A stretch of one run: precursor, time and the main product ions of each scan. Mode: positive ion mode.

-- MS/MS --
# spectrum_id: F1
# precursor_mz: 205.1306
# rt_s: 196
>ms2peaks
[107.0484,259]; [114.0642,381]; [133.0263,396]
[146.0759,351]; [159.0412,274]; [160.1131,427]
[162.9699,396]; [163.0054,335]; [163.0687,503]
[171.0408,533]; [171.1920,533]; [178.1201,1981]
[180.0427,564]; [181.0481,427]; [185.0340,472]
[194.0441,1433]; [203.0467,5425]; [205.1326,10000]

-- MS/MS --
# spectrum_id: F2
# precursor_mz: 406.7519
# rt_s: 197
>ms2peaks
[80.0553,858]; [89.0598,10000]; [90.0647,486]
[102.0675,1726]; [111.0760,397]; [124.0809,898]
[133.0857,7544]; [134.0900,493]; [146.0935,1103]
[155.0994,2445]; [164.1030,424]; [168.1059,366]
[177.1122,3909]; [199.1251,1416]; [221.1373,1153]
[222.1424,434]; [243.1479,456]; [265.1602,428]

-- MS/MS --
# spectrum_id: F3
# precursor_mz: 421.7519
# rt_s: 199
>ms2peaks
[87.0445,2096]; [89.0606,10000]; [103.0408,4006]
[103.0798,1273]; [124.0799,1273]; [129.0518,1724]
[133.0880,5967]; [166.0913,1671]; [177.1073,3342]
[205.1081,1273]; [221.1371,1459]; [235.1201,1273]
[265.1613,1592]; [279.1421,1406]; [295.1719,1406]
[403.2107,1326]; [420.2083,3025]; [420.2484,6206]

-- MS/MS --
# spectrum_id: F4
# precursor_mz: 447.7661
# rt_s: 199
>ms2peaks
[89.0602,9384]; [133.0857,10000]; [134.0886,1324]
[144.0788,3323]; [166.0903,7279]; [177.1107,7590]
[188.1036,5172]; [210.1148,4076]; [221.1375,2397]
[232.1300,2693]; [254.1441,1753]; [265.1641,1029]
[277.0941,977]; [425.2224,1302]; [428.2607,2655]
[439.2526,7635]; [439.7559,4275]; [440.2538,1584]

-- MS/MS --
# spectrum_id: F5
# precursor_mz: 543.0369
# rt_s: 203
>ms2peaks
[191.9525,533]; [265.0024,959]; [266.0094,2448]
[267.0031,736]; [268.0088,1549]; [274.9999,659]
[276.0074,684]; [293.9872,2852]; [295.9834,739]
[311.9987,2080]; [312.9917,603]; [313.9973,518]
[327.9763,396]; [355.9697,10000]; [356.9768,2590]
[357.9681,4409]; [358.9698,989]; [543.0342,2656]

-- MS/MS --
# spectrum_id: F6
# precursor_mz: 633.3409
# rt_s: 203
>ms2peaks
[87.0450,342]; [89.0595,1770]; [133.0843,1270]
[177.1122,406]; [277.0989,285]; [349.1893,506]
[375.1933,290]; [419.2325,332]; [437.2323,522]
[481.2595,722]; [622.3514,1729]; [622.8546,1506]
[623.3533,690]; [630.3330,2393]; [630.8310,1053]
[631.3343,400]; [631.3714,537]; [633.3412,10000]

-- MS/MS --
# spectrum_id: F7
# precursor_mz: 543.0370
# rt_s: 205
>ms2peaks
[265.0012,2311]; [266.0097,3928]; [267.0092,1008]
[268.0057,1476]; [274.9992,835]; [276.0045,1476]
[278.0016,641]; [293.9864,3804]; [294.9932,655]
[295.9836,1370]; [310.9911,712]; [311.9975,2832]
[313.9975,1476]; [355.9693,10000]; [356.9760,3796]
[357.9707,5571]; [358.9708,1487]; [543.0370,3945]

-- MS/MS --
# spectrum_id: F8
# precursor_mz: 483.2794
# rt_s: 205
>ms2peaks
[80.0543,701]; [89.0601,10000]; [133.0857,9351]
[134.0886,773]; [144.0771,2979]; [155.1004,854]
[166.0894,3174]; [175.0973,1110]; [177.1116,5698]
[188.1031,3115]; [199.1251,1382]; [210.1164,2141]
[221.1392,3047]; [232.1309,1240]; [243.1509,739]
[254.1429,811]; [265.1637,1031]; [483.2780,1014]

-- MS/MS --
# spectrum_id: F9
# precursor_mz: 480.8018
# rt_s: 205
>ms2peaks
[89.0596,10000]; [102.0689,458]; [103.0388,458]
[124.0786,722]; [133.0858,7886]; [144.0766,1200]
[155.0985,548]; [164.1009,473]; [166.0891,1604]
[177.1122,5034]; [188.1022,1902]; [199.1251,1066]
[210.1151,1375]; [221.1374,2126]; [239.1441,563]
[243.1513,1265]; [283.1782,543]; [479.2500,2062]

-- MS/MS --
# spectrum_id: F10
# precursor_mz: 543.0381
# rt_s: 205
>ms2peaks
[191.9540,914]; [265.0021,1497]; [266.0108,3735]
[267.0030,764]; [268.0084,1376]; [276.0078,1051]
[278.0049,657]; [293.9872,2778]; [295.9885,1198]
[310.9915,1102]; [311.9975,4053]; [312.9993,992]
[313.9969,1636]; [355.9702,10000]; [356.9751,2996]
[357.9687,5796]; [358.9741,1595]; [543.0364,2693]

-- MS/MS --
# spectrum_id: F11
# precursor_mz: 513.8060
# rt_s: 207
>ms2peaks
[89.0602,10000]; [133.0846,9497]; [144.0766,2425]
[166.0914,1873]; [177.1116,5204]; [180.1026,1380]
[188.1035,3832]; [199.1238,1232]; [210.1158,3696]
[232.1297,3162]; [254.1457,3637]; [276.1568,1645]
[298.6717,1015]; [494.3040,1892]; [502.8250,2148]
[505.2896,7380]; [505.7971,4573]; [512.2574,1321]

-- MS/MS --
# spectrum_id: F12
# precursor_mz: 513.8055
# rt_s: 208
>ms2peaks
[80.0554,1340]; [89.0601,10000]; [133.0855,9639]
[144.0749,3127]; [166.0910,4324]; [177.1131,5215]
[188.1020,3416]; [210.1162,3718]; [221.1349,1887]
[232.1279,2247]; [254.1469,2537]; [276.1582,1455]
[298.1646,1254]; [305.1863,1210]; [502.8102,2205]
[502.8485,1427]; [505.2959,8950]; [505.7976,5088]

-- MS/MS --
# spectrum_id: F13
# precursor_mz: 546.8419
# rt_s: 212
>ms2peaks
[89.0594,9482]; [117.0894,1196]; [124.0780,849]
[133.0851,10000]; [144.0779,2159]; [166.0902,2341]
[177.1119,5591]; [188.1023,3223]; [199.1229,1055]
[210.1176,2522]; [221.1380,3420]; [232.1281,2705]
[243.1531,1698]; [265.1655,1096]; [276.1519,1039]
[538.3314,882]; [545.2354,1063]; [545.2888,7988]

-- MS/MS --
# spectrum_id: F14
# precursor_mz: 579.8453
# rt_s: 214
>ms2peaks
[89.0606,6289]; [133.0852,9429]; [144.0790,2515]
[166.0877,825]; [177.1119,4363]; [188.1032,1365]
[221.1338,1481]; [232.1242,1458]; [254.1446,1388]
[276.1521,1125]; [298.1693,894]; [568.8512,1604]
[569.3533,2605]; [571.3349,6528]; [571.8358,2421]
[572.3355,2236]; [577.3735,1210]; [579.8453,10000]

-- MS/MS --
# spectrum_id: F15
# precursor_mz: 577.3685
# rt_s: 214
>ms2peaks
[89.0605,8218]; [133.0856,10000]; [144.0784,935]
[177.1125,3596]; [188.1035,1738]; [210.1145,1023]
[221.1361,1309]; [243.1502,803]; [254.1414,2289]
[276.1537,814]; [298.1679,1012]; [560.3459,1243]
[568.8542,2673]; [569.3583,2717]; [571.3325,4421]
[575.3225,2002]; [575.8085,814]; [577.3738,2112]

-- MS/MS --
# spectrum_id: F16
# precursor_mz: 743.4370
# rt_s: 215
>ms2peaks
[89.0597,5723]; [111.0438,1785]; [133.0855,10000]
[134.0892,2493]; [177.1093,2153]; [219.1245,1692]
[221.1395,2031]; [283.1730,2246]; [367.2068,1785]
[416.2279,1815]; [503.3118,2554]; [507.2739,1538]
[569.3141,2461]; [732.9052,1908]; [740.3996,2830]
[740.9381,2554]; [741.3997,3169]; [741.4545,2400]

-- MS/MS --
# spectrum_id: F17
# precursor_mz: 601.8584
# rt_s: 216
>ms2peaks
[89.0600,10000]; [133.0847,8130]; [144.0749,1511]
[155.0956,1443]; [166.0906,925]; [177.1117,6357]
[188.1030,1082]; [199.1282,1454]; [210.1169,2074]
[221.1385,1488]; [254.1417,947]; [309.1899,936]
[590.8730,2502]; [593.3432,5513]; [593.8516,2773]
[599.3847,2627]; [599.8852,2367]; [601.8545,6821]

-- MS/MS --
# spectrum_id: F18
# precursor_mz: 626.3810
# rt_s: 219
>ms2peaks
[89.0601,3801]; [133.0857,5259]; [155.0991,997]
[177.1112,2603]; [199.1252,817]; [221.1380,1926]
[243.1509,715]; [245.9345,650]; [265.1647,990]
[276.1593,643]; [615.3575,1048]; [615.8615,905]
[623.0328,10000]; [623.3393,796]; [623.8719,1766]
[624.0318,3889]; [624.3738,1892]; [624.8741,739]

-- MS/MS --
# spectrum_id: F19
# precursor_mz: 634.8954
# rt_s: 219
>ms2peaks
[80.0568,863]; [87.0428,2090]; [89.0607,9697]
[131.0690,1133]; [133.0851,10000]; [144.0771,1570]
[166.0895,1819]; [175.0949,925]; [177.1095,3420]
[178.1167,1019]; [221.1363,3337]; [232.1279,1404]
[254.1433,2007]; [265.1636,1508]; [276.1532,956]
[295.6903,1196]; [626.3682,1029]; [633.3400,7017]

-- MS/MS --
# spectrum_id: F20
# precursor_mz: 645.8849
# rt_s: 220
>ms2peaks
[87.0426,1600]; [89.0606,6602]; [133.0854,7739]
[144.0757,2289]; [177.1114,3293]; [221.1364,1759]
[232.1333,1243]; [265.1659,1071]; [274.1711,1243]
[634.8923,3281]; [635.4111,966]; [637.3673,5674]
[637.8669,1997]; [638.3803,2593]; [643.4047,5425]
[643.9069,2949]; [644.0215,1561]; [645.8858,10000]

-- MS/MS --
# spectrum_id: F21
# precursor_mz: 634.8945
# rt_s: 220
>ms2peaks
[87.0415,1017]; [89.0601,5679]; [117.0922,1170]
[133.0858,10000]; [144.0771,2106]; [155.0985,854]
[177.1114,3826]; [188.1029,1160]; [199.1257,1160]
[210.1151,1048]; [221.1382,2747]; [276.1469,977]
[287.1827,895]; [309.1915,987]; [353.2189,1027]
[631.3706,1027]; [633.3399,7183]; [634.8915,1963]

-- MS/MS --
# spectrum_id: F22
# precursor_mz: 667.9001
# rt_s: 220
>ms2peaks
[89.0613,4878]; [133.0855,9790]; [144.0769,2026]
[177.1114,2771]; [207.0523,1102]; [221.1370,2301]
[232.1319,1183]; [274.1761,1151]; [276.1537,1621]
[648.3895,989]; [656.9077,3047]; [657.4156,1539]
[659.3826,3274]; [659.8909,2091]; [665.3601,956]
[665.4269,3452]; [665.9197,3064]; [667.9034,10000]

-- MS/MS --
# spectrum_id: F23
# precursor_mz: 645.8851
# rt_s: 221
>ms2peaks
[87.0458,1171]; [89.0604,6943]; [133.0855,10000]
[155.1003,917]; [166.0858,896]; [177.1118,5591]
[178.1204,1049]; [199.1233,1965]; [221.1381,2832]
[243.1482,2148]; [265.1675,1710]; [276.1499,896]
[637.3689,2057]; [637.8821,1262]; [643.4083,1405]
[643.9084,855]; [644.0011,1426]; [645.8845,3433]

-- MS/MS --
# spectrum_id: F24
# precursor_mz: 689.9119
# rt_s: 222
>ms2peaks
[89.0592,4792]; [117.0868,893]; [133.0856,5132]
[166.0915,938]; [177.1117,3630]; [188.1025,1176]
[221.1330,1205]; [276.1541,1057]; [283.1771,818]
[389.1701,1830]; [678.9175,3005]; [679.9213,1771]
[681.4033,3884]; [681.9027,1473]; [682.4030,1414]
[687.4474,2233]; [687.9279,3481]; [689.9189,10000]

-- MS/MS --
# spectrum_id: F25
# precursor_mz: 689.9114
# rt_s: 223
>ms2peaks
[89.0604,6494]; [133.0855,7422]; [144.0785,946]
[163.0938,928]; [166.0858,1317]; [177.1119,3396]
[221.1326,1892]; [389.1697,1763]; [561.2307,1021]
[678.9267,1521]; [679.4161,1614]; [679.9290,946]
[681.4094,2764]; [681.8912,1559]; [682.4052,1281]
[687.4372,5156]; [687.9376,3784]; [689.9122,10000]

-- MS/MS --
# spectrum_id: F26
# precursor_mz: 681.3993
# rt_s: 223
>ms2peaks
[80.0568,2151]; [89.0596,5811]; [133.0856,10000]
[144.0751,1464]; [177.1104,8911]; [188.1022,1287]
[221.1349,4502]; [232.1292,1175]; [243.1533,2129]
[254.1436,2595]; [295.6871,2107]; [309.1928,1263]
[348.1641,1241]; [371.2267,1020]; [677.8721,2439]
[678.3701,2018]; [678.9189,3059]; [679.4254,1442]

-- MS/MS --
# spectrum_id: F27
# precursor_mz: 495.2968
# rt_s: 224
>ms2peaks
[396.3257,6274]; [397.3300,1471]; [398.3348,224]
[414.3361,10000]; [415.3395,2988]; [416.3430,471]
[495.2965,2484]

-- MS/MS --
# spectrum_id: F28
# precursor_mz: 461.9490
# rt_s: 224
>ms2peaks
[80.0554,2017]; [87.0438,1161]; [89.0607,8818]
[102.0678,3591]; [120.0783,655]; [124.0815,3030]
[131.0695,687]; [133.0855,10000]; [144.0787,1003]
[146.0928,1193]; [155.0979,1689]; [164.1034,760]
[168.1053,1594]; [175.0966,1141]; [177.1115,7666]
[188.1020,1426]; [199.1265,1700]; [221.1371,2312]

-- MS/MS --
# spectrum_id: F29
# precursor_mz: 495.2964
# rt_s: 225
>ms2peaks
[396.3256,5781]; [397.3296,1501]; [398.3335,294]
[414.3367,10000]; [415.3399,2983]; [416.3427,412]
[495.2972,2629]

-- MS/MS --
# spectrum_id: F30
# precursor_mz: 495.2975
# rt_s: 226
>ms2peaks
[89.0592,377]; [144.0773,233]; [166.0900,237]
[177.1108,211]; [396.3253,5142]; [397.3277,1317]
[398.3403,1156]; [414.3365,10000]; [415.3397,2457]
[416.3489,861]; [417.3561,231]; [495.2963,2310]

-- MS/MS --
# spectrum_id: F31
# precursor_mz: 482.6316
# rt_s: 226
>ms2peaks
[80.0531,1108]; [87.0454,1991]; [89.0599,10000]
[90.0632,1061]; [102.0677,1704]; [124.0818,3684]
[131.0699,930]; [133.0858,9370]; [144.0749,1514]
[146.0946,787]; [155.0984,1669]; [166.0939,2062]
[168.1067,1490]; [177.1117,5435]; [199.1258,1597]
[215.1271,1097]; [221.1343,1871]; [480.2600,942]

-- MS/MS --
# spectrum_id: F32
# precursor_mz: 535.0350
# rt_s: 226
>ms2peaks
[89.0602,370]; [177.1148,397]; [183.9526,887]
[188.0746,1974]; [201.9616,773]; [278.9895,686]
[293.9547,1005]; [300.9913,491]; [301.9791,770]
[302.9879,5684]; [303.9899,1230]; [304.9879,468]
[319.9928,767]; [347.9730,602]; [348.9747,3501]
[349.9770,811]; [533.0383,784]; [535.0337,10000]

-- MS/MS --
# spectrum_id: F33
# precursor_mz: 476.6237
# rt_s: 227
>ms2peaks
[80.0546,2764]; [89.0604,4087]; [102.0685,2646]
[107.0687,1223]; [111.0742,777]; [124.0812,4158]
[131.0719,1410]; [133.0845,10000]; [142.0948,878]
[146.0939,2158]; [155.0988,2993]; [168.1017,1827]
[175.0974,921]; [177.1104,5928]; [178.1147,1166]
[221.1407,1094]; [353.2291,734]; [461.2565,892]

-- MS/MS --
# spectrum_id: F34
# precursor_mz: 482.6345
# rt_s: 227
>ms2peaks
[89.0596,7715]; [90.0642,1857]; [102.0675,5142]
[103.0791,1666]; [124.0802,3142]; [133.0857,10000]
[168.1081,1024]; [175.0998,1166]; [177.1098,8667]
[188.1104,2476]; [192.1243,1047]; [199.1254,2452]
[215.1261,1643]; [221.1358,3523]; [297.1690,1071]
[347.2072,1143]; [363.1761,1548]; [480.2712,2072]

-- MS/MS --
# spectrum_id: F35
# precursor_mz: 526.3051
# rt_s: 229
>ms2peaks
[87.0447,1919]; [89.0607,10000]; [124.0798,3169]
[133.0857,7993]; [134.0898,1584]; [144.0777,3115]
[146.0947,3027]; [166.0896,3416]; [177.1125,4402]
[178.1141,1779]; [215.1233,2534]; [221.1364,2059]
[232.1321,1831]; [254.1458,1373]; [265.1571,1321]
[276.1539,2394]; [327.1704,1232]; [353.2170,1338]

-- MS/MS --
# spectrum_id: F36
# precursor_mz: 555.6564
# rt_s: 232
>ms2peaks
[89.0596,8647]; [90.0636,1351]; [113.0596,1254]
[124.0810,1384]; [133.0854,8320]; [144.0749,1775]
[166.0929,1857]; [177.1139,4365]; [210.1169,1335]
[215.1273,10000]; [221.1350,3647]; [232.1275,1302]
[259.1529,2166]; [265.1593,1238]; [303.1832,1124]
[479.2446,1108]; [541.3179,1466]; [550.3219,1677]

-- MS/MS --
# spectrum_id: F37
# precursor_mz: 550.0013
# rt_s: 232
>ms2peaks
[80.0543,1213]; [87.0427,1186]; [89.0599,7202]
[102.0681,1998]; [117.0892,1179]; [124.0806,2737]
[133.0857,10000]; [146.0925,1788]; [155.1000,2805]
[168.1057,1423]; [175.0920,861]; [177.1102,5737]
[199.1242,1741]; [221.1391,2338]; [232.1302,704]
[243.1521,915]; [265.1650,1097]; [309.1966,752]

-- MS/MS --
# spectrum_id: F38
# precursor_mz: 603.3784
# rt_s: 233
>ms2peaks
[89.0594,1598]; [133.0853,585]; [157.0818,366]
[177.1162,634]; [197.1165,323]; [215.1269,10000]
[216.1321,1366]; [259.1530,2073]; [301.1544,378]
[303.1815,2030]; [304.1847,396]; [329.1938,323]
[347.2054,616]; [567.3421,1525]; [568.3538,567]
[585.3501,1329]; [586.3601,518]; [603.3772,1884]

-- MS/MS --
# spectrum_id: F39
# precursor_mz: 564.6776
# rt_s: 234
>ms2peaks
[87.0451,1421]; [89.0593,5903]; [102.0680,566]
[107.0842,556]; [124.0779,618]; [133.0848,10000]
[134.0886,917]; [146.0921,1174]; [155.1011,2761]
[166.0844,1092]; [176.1003,556]; [177.1123,5283]
[199.1238,2194]; [210.1137,556]; [221.1363,845]
[243.1499,1122]; [297.1035,577]; [561.3438,618]

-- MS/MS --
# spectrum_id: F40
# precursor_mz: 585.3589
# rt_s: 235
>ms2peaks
[87.0443,1333]; [89.0608,10000]; [124.0797,2230]
[133.0853,9512]; [144.0753,2307]; [166.0885,3411]
[168.1103,1871]; [177.1106,8872]; [188.1077,1307]
[190.1180,1256]; [199.1339,1897]; [210.1203,1436]
[215.1261,4153]; [232.1288,1692]; [259.1527,1512]
[265.1635,1436]; [349.1918,2051]; [419.2206,1641]

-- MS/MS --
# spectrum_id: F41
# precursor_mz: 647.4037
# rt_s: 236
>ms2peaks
[89.0599,1132]; [115.0745,422]; [125.0950,505]
[133.0839,1350]; [177.1143,634]; [197.1153,435]
[215.1275,10000]; [216.1302,1222]; [259.1531,2258]
[260.1558,390]; [303.1804,646]; [304.1821,729]
[347.2068,525]; [479.2881,345]; [611.3659,1203]
[629.3831,1682]; [630.3726,499]; [647.4042,3127]

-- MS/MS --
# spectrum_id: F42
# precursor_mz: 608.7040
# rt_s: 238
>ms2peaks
[87.0456,2378]; [89.0606,5542]; [102.0703,2054]
[117.0926,1567]; [124.0782,1676]; [133.0868,9731]
[155.1080,1621]; [173.0814,1594]; [177.1119,6675]
[180.1032,10000]; [199.1178,1621]; [221.1349,3945]
[303.1689,5513]; [305.1890,1405]; [313.1507,1351]
[319.1663,1810]; [412.1221,1298]; [484.2528,1432]

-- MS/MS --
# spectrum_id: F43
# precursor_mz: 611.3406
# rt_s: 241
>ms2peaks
[126.0904,354]; [129.9728,458]; [133.0828,1021]
[155.1046,375]; [161.0150,375]; [177.1336,365]
[180.1010,10000]; [181.1050,2573]; [182.0676,594]
[303.1698,1354]; [305.1866,2615]; [306.1879,458]
[351.2025,396]; [427.2535,385]; [474.2610,406]
[484.2562,375]; [609.3456,1823]; [611.3477,1708]

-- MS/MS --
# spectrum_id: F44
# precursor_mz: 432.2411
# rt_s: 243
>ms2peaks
[120.0152,1710]; [131.0865,1743]; [135.0814,2172]
[139.1126,2302]; [146.0272,3354]; [157.0667,2040]
[189.0508,1547]; [207.1345,1514]; [227.1032,1809]
[242.1262,2664]; [293.2054,2236]; [300.1242,3389]
[301.1295,1578]; [307.1960,1677]; [414.2275,5625]
[415.2337,1974]; [416.2484,1578]; [432.2407,10000]

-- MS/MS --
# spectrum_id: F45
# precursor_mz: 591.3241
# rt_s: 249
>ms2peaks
[80.0558,3353]; [89.0591,10000]; [124.0785,3511]
[133.0855,7564]; [155.0995,2784]; [159.1265,1614]
[168.1086,1803]; [177.1104,7344]; [199.1312,5000]
[210.1129,2880]; [221.1348,2247]; [265.1617,1867]
[299.1404,3100]; [464.2136,1836]; [466.2354,5348]
[467.2378,2056]; [588.3364,3228]; [589.3353,2278]

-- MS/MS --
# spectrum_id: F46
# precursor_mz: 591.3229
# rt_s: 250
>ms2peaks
[89.0599,3040]; [115.0825,919]; [161.0976,732]
[168.1060,1144]; [177.1127,2251]; [199.1359,2532]
[221.1339,900]; [252.0829,900]; [299.1381,5254]
[300.1382,1558]; [301.1526,732]; [346.1998,1032]
[347.1862,713]; [465.2180,769]; [466.2318,6831]
[467.2281,1801]; [589.2975,900]; [591.3304,10000]

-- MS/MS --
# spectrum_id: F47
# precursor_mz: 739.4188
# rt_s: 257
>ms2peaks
[155.0714,292]; [161.1316,292]; [180.1028,418]
[210.0228,703]; [301.2190,434]; [330.0358,347]
[341.2079,371]; [359.2224,387]; [360.0897,663]
[361.2302,355]; [381.2027,10000]; [382.0729,3843]
[382.2056,2170]; [383.0751,679]; [383.2087,497]
[513.1437,355]; [635.8002,284]; [736.4569,395]

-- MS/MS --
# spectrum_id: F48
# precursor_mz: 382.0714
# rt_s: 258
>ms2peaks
[89.0605,878]; [98.0892,801]; [122.0376,698]
[129.0640,646]; [151.9807,646]; [159.1206,853]
[175.1520,1085]; [190.9975,646]; [193.9967,698]
[197.0344,646]; [208.1266,672]; [254.1928,956]
[277.1465,698]; [341.0057,698]; [343.9697,827]
[357.1561,1525]; [363.2086,956]; [382.0725,10000]

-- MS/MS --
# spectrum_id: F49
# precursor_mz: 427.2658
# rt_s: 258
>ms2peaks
[81.0738,305]; [109.1046,496]; [177.1290,260]
[197.1168,313]; [220.1644,359]; [235.1312,321]
[240.9026,260]; [241.0784,267]; [241.1650,305]
[309.1290,298]; [345.0534,267]; [371.2547,344]
[390.2939,282]; [409.2646,557]; [425.2169,458]
[425.2462,527]; [425.3190,580]; [427.2658,10000]

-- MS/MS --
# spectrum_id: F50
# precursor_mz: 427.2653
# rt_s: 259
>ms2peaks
[84.9568,293]; [139.1120,293]; [145.0984,293]
[185.1316,413]; [195.1097,302]; [197.1332,312]
[222.1676,413]; [235.1135,293]; [241.1050,312]
[242.1808,376]; [307.9890,330]; [332.0307,348]
[389.2673,312]; [390.2445,312]; [393.2750,330]
[408.2823,431]; [425.2374,550]; [427.2673,10000]

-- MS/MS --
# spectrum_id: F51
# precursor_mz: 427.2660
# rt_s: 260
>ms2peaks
[134.0966,350]; [170.1019,362]; [173.1168,432]
[175.8841,385]; [179.0212,385]; [190.0998,513]
[202.0867,432]; [203.1326,525]; [215.0345,374]
[273.1841,537]; [291.2179,385]; [409.1863,479]
[409.2510,618]; [411.2950,630]; [425.1758,817]
[425.2214,782]; [425.2868,572]; [427.2649,10000]

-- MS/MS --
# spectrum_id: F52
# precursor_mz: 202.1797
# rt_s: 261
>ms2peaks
[78.9238,337]; [145.0632,262]; [155.9732,349]
[156.1761,212]; [174.1447,337]; [174.1867,4226]
[177.9607,249]; [183.1661,299]; [184.1702,2157]
[185.1713,598]; [202.1782,10000]

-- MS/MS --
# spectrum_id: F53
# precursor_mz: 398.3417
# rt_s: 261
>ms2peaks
[396.3242,1051]; [398.3413,10000]

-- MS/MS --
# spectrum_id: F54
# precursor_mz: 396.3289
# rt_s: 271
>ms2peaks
[119.0870,249]; [168.1326,211]; [179.1041,179]
[186.8192,243]; [186.9725,236]; [209.8478,179]
[215.1468,230]; [240.0519,243]; [271.2047,192]
[315.2489,204]; [325.2041,256]; [327.2797,236]
[337.9055,192]; [364.3018,204]; [377.2465,256]
[382.3085,307]; [394.2701,320]; [396.3246,10000]

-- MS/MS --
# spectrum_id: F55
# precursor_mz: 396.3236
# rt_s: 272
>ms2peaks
[123.1168,203]; [166.0937,203]; [167.0770,269]
[195.0906,197]; [200.1606,209]; [208.9564,263]
[232.1995,233]; [240.0769,203]; [261.0981,251]
[287.1233,209]; [303.1217,245]; [375.8474,215]
[376.2400,245]; [380.6686,365]; [382.3101,191]
[383.3083,221]; [394.2412,191]; [396.3245,10000]

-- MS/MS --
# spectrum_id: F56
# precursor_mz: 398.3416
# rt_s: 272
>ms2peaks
[396.3263,784]; [398.3417,10000]

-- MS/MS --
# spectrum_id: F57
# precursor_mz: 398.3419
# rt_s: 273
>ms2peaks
[396.3245,434]; [398.3413,10000]

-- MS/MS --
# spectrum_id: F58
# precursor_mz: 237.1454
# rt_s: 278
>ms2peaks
[89.0617,416]; [106.0663,529]; [107.0827,340]
[109.1036,340]; [133.1011,492]; [136.0475,359]
[136.9310,359]; [137.9610,586]; [147.1068,473]
[155.9726,378]; [180.1850,699]; [194.9988,529]
[221.1565,737]; [233.0459,624]; [235.1457,378]
[237.1454,10000]

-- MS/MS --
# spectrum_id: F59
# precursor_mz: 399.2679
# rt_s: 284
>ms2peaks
[155.1875,4933]; [163.1320,5467]; [167.1844,4666]
[173.0997,5737]; [178.1180,4666]; [185.1316,4800]
[222.0080,4933]; [235.1567,4933]; [260.9052,5067]
[281.1957,7204]; [303.2434,5067]; [338.6819,5737]
[340.2888,5600]; [355.4367,5467]; [384.3273,6537]
[390.9286,5067]; [397.2152,8671]; [397.3169,10000]

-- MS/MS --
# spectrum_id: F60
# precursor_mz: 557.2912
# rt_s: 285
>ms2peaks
[102.0688,899]; [117.0908,1349]; [131.0697,1714]
[152.1279,899]; [155.1049,1039]; [173.1131,1039]
[283.1403,955]; [286.1309,1039]; [320.6769,1039]
[382.2390,1489]; [386.7212,927]; [443.3355,955]
[479.7471,1039]; [512.8777,1180]; [529.4903,983]
[537.3503,1124]; [554.2499,1068]; [557.2985,10000]

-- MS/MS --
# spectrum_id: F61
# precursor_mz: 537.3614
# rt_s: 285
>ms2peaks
[102.0671,1163]; [171.1106,1130]; [175.1323,2260]
[195.2099,1428]; [215.1305,2059]; [221.1393,1428]
[289.2119,1395]; [323.2128,1130]; [354.2289,1229]
[359.1827,1163]; [409.2389,1495]; [433.1811,1561]
[488.2661,1528]; [489.2970,1495]; [534.3010,1927]
[535.3083,3022]; [535.3310,2957]; [537.3629,10000]

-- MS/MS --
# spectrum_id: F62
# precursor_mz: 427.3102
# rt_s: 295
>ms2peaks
[133.0856,232]; [171.1377,10000]; [172.1405,1320]
[409.2796,1456]; [410.2831,459]

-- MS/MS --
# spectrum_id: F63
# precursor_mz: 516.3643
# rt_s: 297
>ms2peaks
[89.0600,574]; [133.0847,320]; [171.1377,10000]
[172.1413,1061]; [497.3331,1616]; [498.3351,371]
[514.3589,1879]

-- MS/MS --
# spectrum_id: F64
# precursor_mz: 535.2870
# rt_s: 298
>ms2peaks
[171.1394,1133]; [185.1380,359]; [187.1077,370]
[201.1663,654]; [219.1371,730]; [261.1287,719]
[277.0970,414]; [290.1537,534]; [439.2666,468]
[446.1889,381]; [470.2412,403]; [487.3159,643]
[498.0656,370]; [519.3086,555]; [532.2963,926]
[533.1003,359]; [533.2935,7017]; [535.2880,10000]

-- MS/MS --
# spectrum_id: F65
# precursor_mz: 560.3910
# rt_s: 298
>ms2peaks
[89.0600,553]; [133.0856,587]; [171.1377,10000]
[172.1409,1187]; [177.1109,278]; [541.3579,1781]
[542.3640,399]; [558.3854,3613]

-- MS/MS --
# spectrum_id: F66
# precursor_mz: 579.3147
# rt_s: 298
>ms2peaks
[102.0699,290]; [133.0823,345]; [171.0929,255]
[171.1366,552]; [207.0003,228]; [211.0771,235]
[271.1205,262]; [305.1530,297]; [401.2839,283]
[483.2894,359]; [507.7212,276]; [514.2122,283]
[516.4338,255]; [520.2956,228]; [574.0074,235]
[576.3451,393]; [577.3226,2015]; [579.3145,10000]

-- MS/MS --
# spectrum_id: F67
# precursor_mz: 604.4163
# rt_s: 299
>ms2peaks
[89.0598,466]; [133.0861,695]; [171.1377,10000]
[172.1408,1166]; [177.1115,267]; [303.2136,207]
[463.2509,291]; [585.3840,1764]; [586.3895,468]
[602.4105,4824]; [604.4147,362]

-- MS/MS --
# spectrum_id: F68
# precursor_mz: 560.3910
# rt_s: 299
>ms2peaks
[89.0601,509]; [133.0858,668]; [171.1376,10000]
[172.1417,1130]; [177.1095,209]; [541.3580,1766]
[542.3638,455]; [558.3849,3770]; [560.3859,234]

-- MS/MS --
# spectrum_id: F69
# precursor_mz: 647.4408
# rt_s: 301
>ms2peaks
[89.0603,586]; [133.0857,773]; [171.1376,10000]
[172.1406,1086]; [177.1111,315]; [629.4119,1846]
[630.4144,636]; [647.4418,2646]

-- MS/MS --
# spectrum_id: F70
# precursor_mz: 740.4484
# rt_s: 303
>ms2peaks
[171.1362,252]; [172.1398,196]; [595.3282,605]
[596.3293,116]; [736.4916,118]; [740.4490,10000]

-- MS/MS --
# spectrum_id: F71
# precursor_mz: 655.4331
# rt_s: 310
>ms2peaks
[98.9847,1624]; [107.0868,409]; [147.1160,1102]
[307.2470,515]; [325.2527,4456]; [326.2554,680]
[327.2580,409]; [335.2369,640]; [353.2494,1934]
[354.2505,680]; [371.2590,10000]; [372.2585,2489]
[373.2645,508]; [389.2675,6753]; [390.2709,753]
[461.1883,911]; [653.2838,1248]; [655.4270,1617]

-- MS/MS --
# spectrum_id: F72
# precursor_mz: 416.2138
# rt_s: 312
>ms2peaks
[111.0427,349]; [119.0848,10000]; [120.0891,1270]
[129.0529,268]; [135.0798,1506]; [136.0844,266]
[281.1403,319]; [416.2094,277]

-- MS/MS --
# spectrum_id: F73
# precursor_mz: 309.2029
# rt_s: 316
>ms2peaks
[97.0992,378]; [98.9839,1420]; [107.0832,352]
[113.9650,273]; [119.0834,312]; [129.0348,273]
[132.0618,312]; [151.1036,404]; [161.0890,573]
[177.0354,312]; [183.1155,312]; [231.1718,260]
[235.1619,286]; [236.0315,326]; [258.9883,260]
[277.0148,247]; [291.2790,338]; [309.2052,10000]

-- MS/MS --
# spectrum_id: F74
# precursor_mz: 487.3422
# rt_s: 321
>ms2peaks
[133.0990,2339]; [145.1013,1569]; [147.1143,1902]
[159.1171,1543]; [171.1178,1620]; [187.1465,1516]
[227.1916,1516]; [233.1493,1799]; [233.1866,2262]
[419.1805,2313]; [420.1847,1337]; [437.1864,1722]
[441.3294,1594]; [444.1543,1927]; [469.3302,3188]
[471.3415,1569]; [485.3312,1439]; [487.3363,10000]

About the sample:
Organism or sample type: Homo sapiens
Acquired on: maXis
Study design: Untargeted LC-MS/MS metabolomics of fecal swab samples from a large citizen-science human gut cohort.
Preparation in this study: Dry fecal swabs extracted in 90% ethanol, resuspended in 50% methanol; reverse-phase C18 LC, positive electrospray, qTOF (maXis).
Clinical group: unhealthy (not otherwise specified)
Material: feces
Extract: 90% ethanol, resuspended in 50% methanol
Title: AmericanGut3K dataset
Keywords: Fecal
MassIVE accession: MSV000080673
